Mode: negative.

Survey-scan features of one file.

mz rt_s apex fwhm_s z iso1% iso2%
241.794 932 1.2e1 3 - - -
1105.867 932 5.0e1 4 - - -
1120.852 932 3.5e1 5 - - -
713.191 932 2.8e1 7 - - -
1033.808 932 1.8e1 5 - - -
274.796 933 4.4e1 6 - - -
642.441 933 1.3e1 4 - - -
465.347 933 4.7e1 4 - - -
114.940 933 4.3e1 3 - - -
925.247 933 2.9e1 4 - - -
569.401 933 2.4e1 7 - - -
214.869 933 1.8e1 12 - - -
134.898 934 3.1e1 9 - - -
476.194 934 1.3e1 13 - - -
217.857 935 2.0e1 2 - - -
114.936 935 4.7e1 8 - - -
669.490 935 4.1e1 7 - - -
697.493 935 4.0e1 8 - - -
102.942 935 2.7e1 3 - - -
1092.842 935 1.8e1 6 - - -
701.524 935 1.7e1 3 - - -
1134.841 936 2.3e1 4 - - -
599.439 936 3.0e1 4 - - -
299.793 936 2.9e1 5 - - -
197.862 936 2.3e1 6 - - -
101.932 937 5.0e1 6 - - -
198.866 937 1.9e1 6 - - -
325.187 937 3.7e1 14 - - -
174.868 937 3.5e1 17 - - -
709.514 937 2.3e1 4 - - -
316.785 937 1.6e1 5 - - -
218.861 937 1.1e1 5 - - -
1079.805 937 8.6e0 3 - - -
201.864 938 3.7e1 16 - - -
871.638 938 1.5e1 4 - - -
465.342 938 5.6e1 4 - - -
276.788 938 2.4e1 5 - - -
290.780 938 1.7e1 6 - - -
1121.874 939 2.5e1 6 - - -
629.461 939 2.4e1 4 - - -
